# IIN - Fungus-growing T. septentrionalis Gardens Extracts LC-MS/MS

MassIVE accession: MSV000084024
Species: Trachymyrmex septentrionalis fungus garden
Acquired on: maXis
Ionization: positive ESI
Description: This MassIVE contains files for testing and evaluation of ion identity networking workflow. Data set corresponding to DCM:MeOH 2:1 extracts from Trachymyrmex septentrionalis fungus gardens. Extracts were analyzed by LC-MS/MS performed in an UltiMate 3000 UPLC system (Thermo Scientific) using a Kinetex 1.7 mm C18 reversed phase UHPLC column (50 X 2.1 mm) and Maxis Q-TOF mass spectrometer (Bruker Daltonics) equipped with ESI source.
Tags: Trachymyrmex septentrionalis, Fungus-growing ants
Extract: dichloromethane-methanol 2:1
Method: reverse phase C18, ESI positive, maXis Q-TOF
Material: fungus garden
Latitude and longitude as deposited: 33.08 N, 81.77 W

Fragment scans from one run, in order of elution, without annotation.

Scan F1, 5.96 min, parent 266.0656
[(152.0602,102); (166.9881,367); (167.9975,999); (168.9979,250); (169.9898,191); (184.1288,104); (210.0036,111); (219.0739,103); (245.0711,125); (266.0675,310)]

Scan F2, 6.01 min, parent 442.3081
[(133.9538,65); (149.1304,111); (161.0917,71); (244.1215,79); (265.1566,999); (266.1601,355); (343.1231,65); (343.2062,609); (344.2058,267); (362.1763,82)]

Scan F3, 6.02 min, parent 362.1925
[(109.1014,108); (129.0737,98); (130.0631,156); (157.0965,95); (167.0717,88); (176.0033,100); (230.0950,104); (245.1202,180); (247.1450,98); (362.1888,999)]

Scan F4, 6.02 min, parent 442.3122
[(119.0878,89); (137.1024,89); (147.0665,92); (187.1171,141); (209.0923,101); (265.1549,999); (266.1643,402); (343.1997,473); (344.2050,165); (362.1921,143)]

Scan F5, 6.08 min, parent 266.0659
[(109.0118,27); (136.0220,58); (166.9852,167); (167.9926,999); (168.0431,25); (168.9952,154); (169.9873,52); (248.0637,25); (266.0650,261)]

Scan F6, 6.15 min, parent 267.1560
[(132.0890,146); (135.0143,187); (149.0278,319); (166.9900,207); (167.9898,999); (168.9979,249); (169.9901,145); (192.0988,157); (192.9619,141); (251.0954,134)]

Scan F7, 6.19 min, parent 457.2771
[(111.1170,154); (133.1022,128); (147.1174,171); (149.0997,107); (177.1252,99); (187.1518,162); (191.1781,107); (261.1565,130); (367.2967,98); (457.2751,999)]

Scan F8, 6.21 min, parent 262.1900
[(108.0439,145); (123.0543,134); (163.0768,177); (164.0765,137); (191.1022,991); (206.1308,404); (207.1381,999); (208.1384,265); (247.1718,199); (262.1873,307)]

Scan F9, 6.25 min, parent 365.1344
[(117.0730,114); (133.0648,109); (180.0155,114); (224.9409,126); (240.1774,103); (255.2089,148); (285.1800,90); (301.2196,169); (362.2928,130); (365.1320,999)]

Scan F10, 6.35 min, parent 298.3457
[(119.0796,84); (136.1232,81); (158.1861,255); (183.0360,90); (186.2145,83); (186.2356,100); (199.1413,90); (226.1528,100); (235.1406,99); (298.3426,999)]

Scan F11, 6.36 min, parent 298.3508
[(149.0897,92); (155.0935,104); (156.1685,111); (158.1912,169); (165.9796,999); (174.1026,104); (186.2170,158); (187.2264,110); (198.1070,93); (225.1651,103)]

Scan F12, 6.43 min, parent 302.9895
[(123.0798,152); (131.0421,159); (145.0701,227); (165.9761,497); (166.9800,219); (212.2479,171); (223.1017,229); (223.1294,233); (257.2032,190); (300.9994,999)]
